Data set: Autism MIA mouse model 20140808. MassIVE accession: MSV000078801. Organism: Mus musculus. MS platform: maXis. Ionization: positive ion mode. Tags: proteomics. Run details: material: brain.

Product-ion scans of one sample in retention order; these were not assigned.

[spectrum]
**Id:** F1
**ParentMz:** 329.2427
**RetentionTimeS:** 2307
m/z           Intensität
===========================
152.0641      0.13
178.1086      0.12
185.7791      0.09
186.1398      0.09
236.1442      0.13
247.9610      0.16
251.7673      0.14
269.1909      0.06
285.2732      0.11
289.2432      0.07
303.0842      0.12
310.2959      0.08
310.3274      0.13
312.1551      0.07
327.1243      0.16
327.2478      0.33
327.3904      0.08
329.2424      1.00

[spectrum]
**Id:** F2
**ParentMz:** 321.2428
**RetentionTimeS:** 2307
m/z           Intensität
===========================
164.0133      0.40
172.1278      0.48
193.0915      0.70
244.0314      0.25
252.1303      0.44
261.1866      0.47
277.1042      1.00
283.2617      0.41
290.0012      0.45
290.2044      0.15
319.1499      0.24
319.2230      0.59

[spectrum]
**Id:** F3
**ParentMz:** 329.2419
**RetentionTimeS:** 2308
m/z           Intensität
===========================
118.1249      0.20
119.0908      0.29
129.0874      0.13
146.0054      0.17
200.1482      0.22
229.8373      0.26
267.2273      0.17
285.2732      0.20
286.2849      0.17
288.2363      0.18
301.0935      0.23
307.2141      0.15
309.2669      0.15
310.3028      0.21
316.1870      0.18
322.7263      0.17
327.0811      0.23
327.2097      0.20
327.2545      0.55
327.2969      0.24
327.3904      0.25
329.2395      1.00

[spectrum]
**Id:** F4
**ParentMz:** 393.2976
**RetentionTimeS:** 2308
m/z           Intensität
===========================
99.0493       0.20
135.0952      0.21
149.0260      0.23
149.0394      0.21
184.0678      0.21
199.1283      0.21
257.0766      0.19
261.1319      0.19
262.1419      0.21
265.2611      0.20
295.2564      0.20
323.1658      0.20
325.2460      0.18
329.2351      0.26
344.0871      0.17
345.2462      0.19
367.1870      0.21
379.3107      0.19
391.1919      0.38
391.2468      0.23
391.2823      0.36
393.2971      1.00

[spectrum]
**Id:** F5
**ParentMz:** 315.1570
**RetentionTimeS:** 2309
m/z           Intensität
===========================
70.0076       0.23
71.8969       0.34
146.0054      0.30
171.0026      0.35
192.0953      0.39
221.1782      0.37
222.9116      0.34
245.0853      0.27
269.2594      0.21
277.0645      0.17
313.2310      0.30
315.1573      1.00

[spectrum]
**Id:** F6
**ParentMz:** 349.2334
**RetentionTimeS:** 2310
m/z           Intensität
===========================
111.1302      0.40
179.1000      0.55
235.1219      0.48
237.1202      0.43
241.1884      0.55
279.1538      0.57
289.2299      0.45
305.1511      0.63
310.7201      0.43
315.2192      0.24
334.3932      0.63
346.9704      0.55
347.0991      0.43
347.2186      0.34
347.2668      0.93
347.3001      0.48
347.3520      0.36
349.2343      1.00

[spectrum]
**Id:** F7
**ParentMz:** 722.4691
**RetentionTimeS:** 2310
m/z           Intensität
===========================
146.9832      0.57
161.1217      0.37
172.1044      0.38
179.1159      0.39
184.0762      0.95
260.1562      0.49
288.1960      0.38
308.1841      0.38
309.1832      0.44
325.7019      0.52
348.4164      0.38
389.2388      0.38
390.9197      0.41
401.0650      0.38
418.2714      0.39
451.2751      0.38
452.2218      0.39
479.3105      0.42
539.4155      0.62
589.8705      0.38
719.5142      0.46
722.4651      1.00

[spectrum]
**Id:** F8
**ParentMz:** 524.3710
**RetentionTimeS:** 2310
m/z           Intensität
===========================
57.0040       0.53
104.1053      0.44
124.9952      0.58
173.7858      0.51
184.0727      1.00
222.1850      0.53
314.1751      0.52
339.2907      0.40
341.3082      0.43
355.1031      0.58
384.4090      0.60
385.2398      0.48
394.7544      0.42
399.2671      0.42
403.2582      0.52
455.8954      0.54
463.2529      0.43
487.3135      0.52
507.3707      0.54
521.8045      0.43
522.3861      0.44
524.3649      0.98

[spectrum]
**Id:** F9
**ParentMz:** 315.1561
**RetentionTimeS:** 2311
m/z           Intensität
===========================
105.0630      0.29
126.1002      0.12
135.0051      0.32
136.9342      0.28
161.1080      0.21
244.2863      0.27
245.0777      0.61
245.1573      0.24
245.2102      0.09
247.1821      0.22
247.8985      0.14
273.1465      0.21
312.0884      0.28
313.2056      0.33
313.2121      0.25
315.1530      1.00

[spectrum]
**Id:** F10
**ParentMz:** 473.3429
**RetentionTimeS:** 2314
m/z           Intensität
===========================
136.9228      0.17
171.1746      0.31
288.1355      0.14
311.2990      0.13
331.6792      0.21
339.2251      0.21
340.2294      0.11
355.2421      0.16
363.2015      0.13
367.2982      0.14
376.0306      0.17
406.2269      0.21
415.3672      0.17
428.9019      0.15
433.1416      0.19
435.3086      0.06
452.2942      0.13
453.3012      0.13
470.3375      0.31
471.2479      0.12
471.3287      0.53
473.3470      1.00

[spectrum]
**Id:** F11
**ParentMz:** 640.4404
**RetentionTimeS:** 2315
m/z           Intensität
===========================
157.1077      0.44
216.1331      0.40
268.9631      0.36
279.1840      0.36
288.2064      0.44
307.9575      0.36
333.2019      0.45
338.2516      0.33
348.8734      0.46
367.3325      0.37
373.2287      0.36
381.2618      0.34
455.9298      0.34
463.8056      0.44
481.9440      0.35
488.2988      0.33
489.8027      0.48
637.5208      0.34
638.3828      0.59
638.4281      0.44
640.4403      0.82
640.4468      1.00

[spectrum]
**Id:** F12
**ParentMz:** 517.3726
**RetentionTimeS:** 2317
m/z           Intensität
===========================
96.9216       0.16
146.9753      0.15
176.1582      0.14
204.0974      0.12
218.1163      0.15
223.0303      0.11
226.9824      0.17
233.1106      0.12
264.2968      0.19
307.1932      0.11
361.1838      0.14
405.3049      0.11
407.8629      0.14
418.3138      0.12
453.3384      0.21
472.9104      0.11
496.9303      0.13
505.9603      0.14
515.1529      0.14
515.2521      0.12
515.3666      0.37
517.3716      1.00

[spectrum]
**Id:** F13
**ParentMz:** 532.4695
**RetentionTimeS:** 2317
m/z           Intensität
===========================
219.0629      0.22
266.2887      0.21
292.1792      0.24
311.1896      0.20
329.2387      0.21
331.1284      0.23
341.2307      0.26
367.3264      0.45
391.7559      0.22
393.7523      0.23
449.0092      0.20
449.2031      0.20
465.2136      0.23
465.3691      0.20
469.2721      0.24
508.9794      0.20
529.3851      0.26
530.2272      0.21
530.2942      0.33
530.3278      0.32
530.4470      0.23
532.4740      1.00

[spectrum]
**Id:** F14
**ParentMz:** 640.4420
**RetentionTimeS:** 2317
m/z           Intensität
===========================
103.0751      0.46
158.0936      0.52
161.1154      0.42
184.0787      0.54
196.1957      0.43
197.1327      0.64
206.1336      0.45
213.1119      0.49
311.2924      0.44
321.8660      0.49
359.2093      0.44
388.2270      0.45
428.0367      0.60
509.2665      0.50
513.2941      0.55
514.2983      0.55
563.9048      0.50
565.3459      0.45
571.0479      0.52
572.3668      0.63
637.1732      1.00
638.6447      0.59

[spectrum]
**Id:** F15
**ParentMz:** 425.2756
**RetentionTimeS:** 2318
m/z           Intensität
===========================
151.0654      0.18
159.8635      0.25
215.0785      0.16
218.1927      0.17
287.2581      0.22
297.1901      0.22
297.8486      0.26
314.7743      0.30
324.3322      0.23
329.2296      0.30
329.8307      0.17
341.1883      0.25
371.2255      0.22
378.2271      0.20
380.3183      0.20
383.2945      0.18
421.4431      0.20
422.2280      0.24
422.3171      0.21
423.2528      0.22
423.3132      0.19
425.2726      1.00

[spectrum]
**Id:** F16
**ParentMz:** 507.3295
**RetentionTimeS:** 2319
m/z           Intensität
===========================
89.0956       0.07
159.0779      0.10
169.2110      0.07
171.0576      0.08
199.0923      0.07
243.2251      0.09
293.2822      0.07
307.1417      0.06
311.2010      0.08
367.3172      0.09
381.1844      0.06
382.1906      0.07
409.2265      0.06
438.3428      0.06
445.3689      0.07
467.7798      0.07
475.8219      0.06
492.4923      0.06
504.3967      0.06
505.2199      0.06
505.8230      0.06
507.3302      1.00

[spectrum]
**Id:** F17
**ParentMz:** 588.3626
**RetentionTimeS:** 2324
m/z           Intensität
===========================
145.0822      0.47
146.9804      1.00
175.0282      0.56
184.0733      0.51
217.0726      0.62
262.7900      0.55
282.2792      0.51
286.6861      0.56
303.1368      0.52
347.1969      0.45
383.3226      0.62
407.9161      0.73
411.2925      0.71
478.3322      0.49
529.2739      0.77
530.3018      0.60
572.1190      0.44
572.4091      0.62
576.4600      0.45
585.3202      0.47
585.3560      0.47
588.3555      0.64

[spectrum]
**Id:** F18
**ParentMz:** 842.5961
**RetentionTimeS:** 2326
m/z           Intensität
===========================
146.9814      1.00
182.0742      0.42
184.0818      0.41
247.8894      0.53
290.2997      0.42
311.6990      0.40
381.2036      0.45
421.7623      0.42
422.7674      0.42
428.0704      0.48
437.3272      0.62
487.8067      0.53
523.4869      0.43
595.4648      0.58
657.5099      0.46
659.5149      0.53
662.5231      0.48
721.4468      0.47
783.5441      0.52
784.5337      0.55
834.6566      0.46
840.5425      0.44

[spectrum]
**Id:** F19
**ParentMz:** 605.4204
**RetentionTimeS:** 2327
m/z           Intensität
===========================
148.1177      0.28
153.0981      0.28
321.2419      0.23
371.2369      0.22
374.3044      0.23
401.9371      0.21
402.2521      0.24
415.4272      0.27
447.3758      0.23
464.3100      0.28
523.5314      0.35
539.5349      0.26
540.2973      0.28
559.3243      0.22
565.1141      0.22
574.8268      0.28
580.6003      0.28
601.4587      0.26
602.4882      0.32
603.3475      0.27
603.4124      0.44
605.4214      1.00

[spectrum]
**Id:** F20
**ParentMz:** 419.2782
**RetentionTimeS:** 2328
m/z           Intensität
===========================
107.0904      0.75
110.0290      0.63
137.0440      0.75
146.9801      0.57
158.9948      0.75
170.9974      0.55
171.0546      0.84
174.9436      0.64
185.1265      1.00
225.0900      0.54
227.1741      0.64
255.1514      0.68
294.1436      0.55
321.1351      0.82
350.9930      0.66
357.2231      0.63
376.7127      0.64
384.9274      0.55
399.7596      0.73
417.2312      0.70
417.2587      0.68
417.3750      0.57

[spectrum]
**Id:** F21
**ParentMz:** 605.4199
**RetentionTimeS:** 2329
m/z           Intensität
===========================
109.1103      0.18
127.0756      0.20
184.0729      0.20
197.9712      0.16
261.1416      0.15
268.1447      0.23
282.0782      0.16
332.8820      0.14
393.0137      0.20
395.1572      0.16
424.1457      0.14
431.2516      0.15
443.2470      0.16
465.8411      0.16
519.2047      0.14
540.3206      0.15
588.2870      0.16
603.3839      0.16
603.4202      0.26
603.4747      0.24
603.5089      0.16
605.4174      1.00

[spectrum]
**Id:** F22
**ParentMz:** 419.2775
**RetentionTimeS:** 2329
m/z           Intensität
===========================
137.0454      0.58
149.0316      0.18
171.0573      0.11
183.1030      0.11
185.1103      0.15
197.9740      0.15
203.1016      0.14
266.9511      0.13
267.1039      0.15
269.1975      0.10
323.2517      0.11
339.2173      0.10
353.1572      0.14
353.2506      0.11
377.3268      0.10
400.7543      0.09
410.2681      0.11
415.8693      0.12
417.1598      0.12
417.2974      0.11
417.3339      0.13
419.2833      1.00

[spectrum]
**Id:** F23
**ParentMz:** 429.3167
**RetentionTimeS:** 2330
m/z           Intensität
===========================
158.9547      0.07
163.1664      0.09
188.1091      0.11
191.1760      0.11
217.0986      0.07
226.9405      0.12
226.9594      0.09
231.0780      0.08
296.9366      0.13
312.3238      0.07
321.2065      0.09
329.2316      0.10
349.2816      0.08
350.2336      0.08
426.2287      0.08
426.7708      0.08
427.1981      0.09
427.2428      0.16
427.2519      0.11
427.3064      0.13
427.3584      0.09
429.3145      1.00

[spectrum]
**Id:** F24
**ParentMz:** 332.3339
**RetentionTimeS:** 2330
m/z           Intensität
===========================
123.0111      0.64
129.9837      0.88
222.1819      0.86
226.2491      0.42
238.1132      1.00
240.2568      0.96
240.2778      0.90
241.2686      0.70
246.2169      0.58
250.0760      0.78
260.1593      0.60
273.1267      0.86
292.1113      0.24
293.1284      0.92
295.1985      0.98
314.2208      0.70
315.1908      0.72
329.2533      0.88
330.2029      0.30
330.2505      0.98

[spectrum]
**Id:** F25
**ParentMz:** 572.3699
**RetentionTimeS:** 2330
m/z           Intensität
===========================
98.9801       0.41
146.9850      0.44
193.0888      0.42
221.0807      0.42
224.9767      0.38
230.1902      0.51
244.0967      0.63
288.9120      0.42
319.2174      0.43
336.2136      0.43
342.2418      0.64
386.2902      0.41
429.8036      0.43
432.2144      0.43
439.2498      0.38
456.2731      0.38
489.3004      0.42
513.2683      0.63
568.8028      0.61
569.2916      0.44
570.3173      0.47
572.3767      1.00

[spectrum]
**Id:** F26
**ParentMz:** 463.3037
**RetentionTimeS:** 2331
m/z           Intensität
===========================
118.9713      0.17
198.1219      0.09
223.0537      0.16
235.1335      0.06
247.1378      0.13
250.8244      0.15
255.1859      0.13
294.2114      0.25
327.2388      0.10
343.2018      0.15
393.2851      0.16
397.2265      0.08
412.6672      0.12
417.8212      0.03
426.1909      0.20
460.2742      0.17
461.2911      0.60
461.3440      0.40
463.3040      1.00

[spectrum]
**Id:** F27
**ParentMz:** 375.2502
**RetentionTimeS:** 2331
m/z           Intensität
===========================
176.9664      0.21
183.0892      1.00
209.1130      0.83
232.1155      0.62
233.1163      0.38
244.1832      0.48
292.2161      0.43
305.1573      0.56
306.2525      0.33
309.2000      0.62
335.0072      0.38
372.2902      0.79
372.3445      0.63
373.1736      0.48
373.2106      0.76
373.2736      0.43
373.3206      0.81

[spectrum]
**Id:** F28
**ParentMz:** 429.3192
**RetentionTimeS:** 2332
m/z           Intensität
===========================
136.0117      0.25
144.9810      0.30
203.1834      0.25
207.0965      0.20
217.1978      0.26
221.1867      0.20
225.0837      0.27
226.9615      0.30
234.1831      0.27
273.1854      0.23
330.2456      0.22
358.2492      0.20
359.0174      0.31
363.2647      0.33
410.3478      0.30
411.3353      0.27
426.2689      0.24
426.3182      0.25
427.2424      0.24
427.2950      0.52
427.3228      0.24
429.3193      1.00

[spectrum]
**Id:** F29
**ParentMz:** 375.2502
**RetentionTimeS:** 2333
m/z           Intensität
===========================
45.0636       0.29
95.0590       0.26
141.0834      0.17
197.0682      0.17
225.2418      0.21
227.2397      0.18
256.1716      0.19
279.1531      0.13
333.1645      0.16
336.2020      0.18
353.2424      0.26
373.1583      0.11
373.2455      0.12
375.2462      1.00

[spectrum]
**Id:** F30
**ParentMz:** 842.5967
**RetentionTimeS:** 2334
m/z           Intensität
===========================
146.9758      0.81
184.0692      0.96
355.2188      0.42
381.9912      0.41
414.8761      0.40
435.7973      0.39
455.7759      0.49
546.4666      0.45
552.6523      0.45
572.8167      0.40
575.4957      0.49
595.4670      0.46
599.4852      0.49
638.5992      0.40
644.7796      0.41
659.5667      0.43
660.5197      0.55
663.5098      0.39
684.8113      0.39
783.5314      0.44
839.5777      0.64
842.5977      1.00

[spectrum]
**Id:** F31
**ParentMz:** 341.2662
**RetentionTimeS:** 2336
m/z           Intensität
===========================
100.9702      0.03
184.0729      0.17
216.9784      0.22
222.9977      0.22
273.1694      0.15
276.2575      0.14
338.3425      0.45
339.3525      0.26
341.2678      1.00

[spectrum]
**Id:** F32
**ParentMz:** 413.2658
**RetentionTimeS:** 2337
m/z           Intensität
===========================
96.9628       0.13
115.8496      0.11
138.1212      0.11
140.1429      0.11
157.9211      0.15
189.0075      0.19
255.1261      0.18
301.1484      0.34
302.1454      0.12
312.2219      0.15
312.3028      0.11
321.2422      0.13
339.2284      0.10
343.1179      0.13
352.2274      0.14
352.8397      0.14
395.3057      0.16
396.3084      0.10
403.7733      0.17
411.1870      0.11
411.3110      0.11
413.2654      1.00

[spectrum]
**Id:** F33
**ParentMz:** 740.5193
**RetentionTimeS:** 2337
m/z           Intensität
===========================
146.9805      0.26
184.0738      0.84
239.2314      0.25
345.9562      0.25
349.2371      0.28
356.7461      0.28
378.9469      0.25
402.2564      0.28
453.2964      0.24
512.3003      0.25
566.9075      0.27
599.5071      0.49
600.5012      0.26
601.5046      0.35
669.4396      0.27
728.4986      0.26
729.4503      0.27
736.4865      0.25
737.4993      1.00
738.5046      0.74
738.5191      0.68
740.5197      0.49

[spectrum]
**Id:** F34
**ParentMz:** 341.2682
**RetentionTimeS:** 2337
m/z           Intensität
===========================
135.0028      0.19
146.1088      0.17
155.8936      0.09
203.0591      0.17
205.1101      0.07
212.1407      0.06
217.0429      0.12
219.8643      0.02
253.1766      0.13
267.1689      0.07
283.1815      0.15
299.1852      0.08
304.3076      0.12
328.1214      0.15
339.0929      0.12
339.1941      0.20
339.2371      0.17
339.2796      0.18
341.2662      1.00

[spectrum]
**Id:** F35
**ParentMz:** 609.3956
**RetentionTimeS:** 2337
m/z           Intensität
===========================
135.0560      0.29
170.0964      0.27
189.1332      0.24
191.9687      0.23
209.1508      0.33
213.1149      0.27
229.8012      0.30
279.1271      0.32
280.2711      0.24
289.7812      0.43
316.1942      0.24
362.2657      0.27
379.2567      0.30
408.2448      0.32
481.3411      0.24
559.3389      0.27
576.8457      0.27
607.3467      0.26
607.3814      0.30
607.4139      0.41
607.8687      0.29
609.3943      1.00

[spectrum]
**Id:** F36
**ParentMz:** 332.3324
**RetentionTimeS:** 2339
m/z           Intensität
===========================
63.0299       0.05
123.0442      0.35
181.1012      0.31
205.1498      0.34
208.8086      0.30
216.1736      0.05
218.8305      0.27
235.1247      0.42
240.2710      0.43
274.1595      0.20
277.8627      0.18
290.9331      0.25
308.2082      0.38
319.1178      0.22
329.2567      0.23
330.1558      0.35
330.2442      0.33
332.3327      1.00

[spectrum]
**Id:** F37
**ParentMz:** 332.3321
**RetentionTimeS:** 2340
m/z           Intensität
===========================
91.0500       0.34
121.0167      0.22
129.9858      0.30
135.0004      0.26
178.1643      0.29
206.0365      0.04
240.2668      0.37
280.9371      0.26
307.2001      0.25
314.2100      0.21
330.1665      0.30
330.2496      0.61
332.3273      1.00

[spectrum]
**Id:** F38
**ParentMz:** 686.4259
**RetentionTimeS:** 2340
m/z           Intensität
===========================
208.1396      0.47
219.1689      0.41
228.1311      0.43
271.8563      0.43
278.1842      0.42
308.1977      0.59
330.7087      0.41
331.1898      0.44
375.2513      0.51
388.0310      0.51
395.2321      0.45
454.6772      0.40
490.5501      0.51
547.5829      0.39
562.5927      0.45
578.3745      0.54
590.3336      0.42
601.3856      0.44
623.3702      0.47
658.9133      0.41
684.4367      0.60
686.4205      1.00

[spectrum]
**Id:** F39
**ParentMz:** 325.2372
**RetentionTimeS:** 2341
m/z           Intensität
===========================
88.0100       0.29
158.9670      0.31
206.0648      0.37
267.1229      0.37
267.1976      0.27
285.2795      0.32
304.1405      0.34
308.2497      0.48
309.1895      0.30
310.3164      0.32
311.2419      0.13
323.1495      0.44
323.1917      0.29
323.2476      0.22
325.2351      1.00

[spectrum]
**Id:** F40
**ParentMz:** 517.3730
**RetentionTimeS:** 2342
m/z           Intensität
===========================
112.0521      0.09
153.1250      0.09
184.0763      0.09
219.1745      0.10
265.0405      0.09
306.2908      0.09
313.2763      0.08
333.2263      0.10
344.2600      0.08
344.7029      0.15
347.1919      0.08
381.2995      0.11
388.2970      0.08
441.3061      0.08
475.9589      0.08
484.3026      0.08
513.4837      0.08
513.7992      0.10
514.6965      0.12
515.3631      0.18
515.4501      0.09
517.3671      1.00

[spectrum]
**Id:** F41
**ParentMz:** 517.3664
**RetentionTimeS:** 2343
m/z           Intensität
===========================
134.0225      0.13
137.1249      0.18
148.8688      0.10
191.0438      0.15
203.1977      0.13
210.0804      0.14
245.1102      0.18
277.1204      0.20
299.0609      0.08
346.1405      0.14
357.2151      0.09
385.2625      0.09
435.7597      0.12
451.1687      0.09
457.0841      0.14
459.3868      0.11
461.0847      0.14
461.3110      0.08
477.3265      0.15
515.3594      0.30
515.8476      0.15
517.3691      1.00

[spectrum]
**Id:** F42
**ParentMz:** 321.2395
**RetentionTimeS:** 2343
m/z           Intensität
===========================
95.0881       0.69
127.0441      1.00
131.0034      0.52
200.1536      0.81
238.0116      0.62
278.0016      0.69
284.1287      0.60
302.1741      0.75
319.1516      0.79
319.2213      0.42

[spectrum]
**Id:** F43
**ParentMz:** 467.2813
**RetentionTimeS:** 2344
m/z           Intensität
===========================
130.1196      0.48
153.0809      0.38
177.1095      0.64
195.0221      0.47
228.2423      0.35
230.8210      0.69
236.0311      0.36
255.1513      0.41
281.0571      0.47
294.3107      0.37
339.2135      0.42
341.2158      0.76
367.2593      0.55
402.3399      0.37
441.8623      0.48
450.2826      0.51
464.3101      1.00
464.8244      0.37
465.0645      0.40
465.2489      0.47
465.3047      0.37
465.3347      0.63

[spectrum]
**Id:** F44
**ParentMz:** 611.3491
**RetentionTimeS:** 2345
m/z           Intensität
===========================
184.0740      0.28
227.9330      0.23
255.2403      0.22
284.2597      0.22
285.0011      0.31
341.2527      0.25
357.2380      0.30
410.2799      0.28
412.7889      0.29
467.3626      0.23
473.3281      0.41
474.3081      0.23
476.6842      0.22
567.3617      0.22
577.3994      0.27
591.6291      0.27
602.5859      0.25
603.3867      0.34
608.1877      0.24
608.5948      0.27
609.3979      0.86
611.3557      1.00

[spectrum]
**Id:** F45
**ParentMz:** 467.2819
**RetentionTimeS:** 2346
m/z           Intensität
===========================
137.0506      0.67
175.0200      0.65
193.1883      0.58
230.1179      0.80
239.0869      0.58
312.3204      0.93
341.2155      0.77
344.9657      1.00
355.2530      0.67
365.0300      0.70
397.3146      0.63
400.2172      0.60
405.1411      0.65
411.3685      0.82
413.2379      0.58
428.3786      0.95
449.3299      0.67
450.3209      0.83
462.8805      0.75
464.2676      0.68
465.1807      0.60
465.2236      0.70

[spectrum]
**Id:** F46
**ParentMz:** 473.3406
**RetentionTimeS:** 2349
m/z           Intensität
===========================
116.0550      0.46
142.0573      0.40
223.0510      0.37
235.9852      0.30
238.0178      0.14
272.9918      0.30
301.1864      0.32
314.6577      0.35
328.2326      0.59
329.1303      0.34
388.1562      0.19
401.3432      0.51
402.2839      0.46
403.2896      0.32
413.2818      0.36
467.2323      0.32
470.3278      0.28
471.1228      0.39
471.3108      0.43
471.3237      0.33
471.3402      0.30
473.3442      1.00

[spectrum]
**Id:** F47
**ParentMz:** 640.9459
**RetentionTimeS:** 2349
m/z           Intensität
===========================
59.9337       0.33
146.9343      0.38
161.1457      0.36
243.1871      0.28
293.7310      0.25
299.3397      0.33
311.2947      0.50
387.2128      0.28
391.9145      0.27
439.3412      0.27
481.2927      0.27
503.8110      0.38
532.6841      0.28
570.8528      0.24
572.4027      0.24
576.4058      0.26
631.0192      0.24
636.6360      0.27
637.3737      0.27
639.1521      0.30
639.3970      0.28
640.9443      1.00

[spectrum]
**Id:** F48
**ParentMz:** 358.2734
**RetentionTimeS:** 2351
m/z           Intensität
===========================
96.0737       0.13
107.0821      0.13
119.0863      0.11
145.0697      0.13
156.1715      0.13
179.1076      0.12
186.1260      0.09
201.1285      0.12
244.1367      0.12
262.8116      0.11
271.2094      0.16
290.9226      0.09
296.2581      0.12
298.2259      0.12
312.1371      0.10
313.2466      0.21
313.9489      0.14
314.2696      0.14
339.3523      0.09
356.2349      0.10
356.2707      0.13
358.2698      1.00

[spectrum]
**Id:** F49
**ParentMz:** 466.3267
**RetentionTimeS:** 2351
m/z           Intensität
===========================
140.1404      0.19
151.1409      0.26
155.0083      0.20
160.0871      0.23
183.0381      0.24
199.0972      0.19
249.9058      0.21
250.0221      0.30
282.7930      0.38
294.3139      0.38
295.3142      0.21
312.3314      0.37
342.2302      0.33
401.2758      0.24
402.2598      0.23
422.7621      0.24
428.6659      0.25
448.3192      0.20
449.3333      0.23
463.3064      0.29
464.3054      0.20
466.3234      1.00

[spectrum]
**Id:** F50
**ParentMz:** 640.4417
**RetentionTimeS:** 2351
m/z           Intensität
===========================
226.1680      0.29
266.2754      0.18
270.9749      0.25
283.2642      0.22
291.1703      0.21
293.1892      0.26
304.6887      0.23
307.6949      0.32
313.3010      0.19
324.2029      0.18
381.2219      0.19
479.2965      0.24
509.8495      0.23
513.2675      0.21
554.3595      0.20
565.3784      0.19
576.3721      0.21
597.2814      0.20
636.9166      0.33
637.4316      0.26
637.5239      0.18
640.4398      1.00

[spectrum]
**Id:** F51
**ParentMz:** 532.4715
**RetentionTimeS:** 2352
m/z           Intensität
===========================
102.9075      0.27
137.0457      0.29
146.9848      0.26
209.8124      0.32
214.1638      0.28
219.1216      0.23
239.1510      0.22
243.1281      0.34
293.0973      0.27
312.1968      0.22
328.1100      0.24
442.2758      0.25
473.2213      0.23
473.3813      0.26
479.2660      0.30
501.2743      0.26
529.3633      0.29
529.3967      0.32
529.8192      0.24
530.2905      0.26
530.3744      0.28
532.4791      1.00

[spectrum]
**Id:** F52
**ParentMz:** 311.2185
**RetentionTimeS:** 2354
m/z           Intensität
===========================
137.0018      0.13
148.8690      0.15
159.0175      0.10
183.0950      0.18
201.1285      0.12
209.8301      0.03
217.8699      0.15
245.1729      0.09
252.1147      0.12
264.2744      0.08
276.1784      0.11
292.3120      0.19
296.8099      0.18
300.8109      0.13
308.7603      0.09
309.1289      0.11
309.1937      0.15
311.2202      1.00

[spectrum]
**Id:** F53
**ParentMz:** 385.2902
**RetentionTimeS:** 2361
m/z           Intensität
===========================
137.1323      0.23
169.0351      0.18
207.2174      0.27
261.1357      0.25
264.2618      0.22
272.7593      0.23
296.3343      0.38
298.2302      0.31
304.1901      0.15
311.2078      0.43
312.1837      0.21
317.2174      0.21
324.3114      0.32
324.7341      0.27
331.3390      0.31
371.2952      0.16
382.3304      0.17
382.3983      0.34
383.1551      0.49
383.2841      0.46
383.3419      0.16
385.2926      1.00

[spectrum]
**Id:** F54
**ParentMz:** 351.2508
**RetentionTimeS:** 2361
m/z           Intensität
===========================
89.1124       0.18
101.0444      0.17
127.0602      0.13
154.9840      0.19
197.9743      0.22
214.9508      0.19
236.9980      0.17
249.0115      0.31
264.2683      0.19
282.0754      0.12
295.2776      0.22
305.2627      0.17
309.1950      0.21
311.1973      0.13
314.1649      0.16
331.3426      0.24
333.2057      0.23
337.1336      0.17
340.7615      0.24
349.1802      1.00
349.2337      0.22
349.2822      0.32

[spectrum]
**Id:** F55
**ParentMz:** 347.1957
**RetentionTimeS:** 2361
m/z           Intensität
===========================
197.1275      0.21
216.2530      0.21
248.0366      0.26
252.8765      0.20
257.1218      0.22
260.0443      0.12
277.1776      0.29
309.2116      0.25
322.1236      0.20
327.3227      0.31
344.1468      0.18
345.1583      0.26
345.2312      0.32
347.1929      1.00

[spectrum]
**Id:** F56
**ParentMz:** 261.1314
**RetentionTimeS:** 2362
m/z           Intensität
===========================
178.1169      0.24
178.9964      0.34
180.9865      0.20
202.1311      0.20
248.1288      0.28
250.1518      0.32
261.1276      1.00

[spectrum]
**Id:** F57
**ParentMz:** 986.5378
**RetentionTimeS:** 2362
m/z           Intensität
===========================
146.9853      0.31
270.9888      0.41
536.9021      0.31
577.5106      0.35
599.4897      0.43
671.5156      0.34
697.4689      0.35
723.4915      0.62
723.4977      0.42
753.5295      0.42
760.6147      0.32
770.5510      0.33
780.5477      0.42
780.5977      0.36
782.5682      1.00
783.5801      0.51
785.5374      0.36
793.4737      0.32
831.6216      0.33
850.5350      0.73
902.6019      0.35
984.4781      0.37

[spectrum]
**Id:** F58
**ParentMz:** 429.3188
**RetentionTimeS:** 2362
m/z           Intensität
===========================
149.1337      0.13
150.1285      0.17
183.1273      0.14
190.1026      0.14
193.1166      0.11
226.9554      0.18
230.0757      0.10
245.7587      0.10
311.2855      0.12
325.3289      0.13
327.8119      0.09
340.1558      0.09
354.0211      0.12
385.1853      0.09
385.2868      0.11
401.1607      0.12
410.3610      0.12
411.3324      0.12
426.2486      0.11
426.2906      0.11
427.3313      0.09
429.3158      1.00

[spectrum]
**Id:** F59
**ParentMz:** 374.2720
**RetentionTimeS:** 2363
m/z           Intensität
===========================
55.9119       0.24
118.0278      0.22
126.1450      0.28
209.1136      0.27
227.2373      1.00
231.1054      0.15
258.1461      0.42
283.2619      0.20
302.2577      0.16
309.2067      0.23
310.1981      0.27
315.1310      0.15
331.2011      0.18
342.2604      0.24
343.0776      0.25
343.2470      0.25
344.2572      0.17
348.9438      0.19
361.0218      0.19
371.3792      0.22
372.3042      0.22
374.2759      0.28

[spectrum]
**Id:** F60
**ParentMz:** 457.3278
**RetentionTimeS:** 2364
m/z           Intensität
===========================
165.0840      0.66
167.0473      0.61
271.7252      0.58
275.1415      0.55
324.2534      0.53
370.2874      0.59
387.1699      0.65
393.2148      0.48
398.9608      0.51
408.4052      0.48
424.2726      0.54
437.2932      0.51
438.3175      0.65
440.3351      0.53
441.3400      0.46
442.0755      0.44
454.3192      0.48
454.3647      0.50
455.2465      0.49
455.3079      0.94
455.3329      1.00
457.3260      0.81

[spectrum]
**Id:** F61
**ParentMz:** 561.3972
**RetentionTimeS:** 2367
m/z           Intensität
===========================
224.0921      0.04
265.9875      0.03
311.2007      0.04
314.3763      0.04
339.2194      0.04
346.2562      0.03
353.1349      0.03
360.2290      0.04
369.2060      0.04
399.7682      0.04
400.2574      0.04
478.3145      0.04
479.2282      0.04
505.3620      0.03
512.2694      0.05
512.6655      0.05
526.3164      0.05
558.2935      0.03
559.3513      0.06
559.3853      0.06
559.5079      0.04
561.3943      1.00

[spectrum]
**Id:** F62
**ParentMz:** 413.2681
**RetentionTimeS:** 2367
m/z           Intensität
===========================
109.8803      0.17
121.1110      0.17
202.1282      0.21
203.1047      0.17
228.1316      0.27
250.1172      0.20
281.9584      0.18
296.8958      0.19
297.2728      0.20
301.1436      0.21
311.1867      0.20
339.2307      0.26
349.1000      0.21
369.2022      0.18
369.2519      0.27
383.2756      0.21
383.8598      0.27
402.8274      0.29
411.1826      0.18
411.2761      0.24
411.3810      0.20
413.2713      1.00

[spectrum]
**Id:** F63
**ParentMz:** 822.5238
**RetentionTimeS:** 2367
m/z           Intensität
===========================
143.0201      0.45
146.9837      0.43
184.0766      1.00
189.1198      0.36
203.1500      0.33
227.1086      0.34
247.2355      0.57
301.1630      0.32
470.2340      0.36
523.8464      0.44
556.0337      0.34
571.4691      0.55
649.5259      0.35
655.5959      0.38
695.4480      0.36
696.9069      0.33
752.5258      0.45
754.5526      0.92
782.6175      0.41
819.5074      0.38
819.5428      0.43
820.5059      0.63
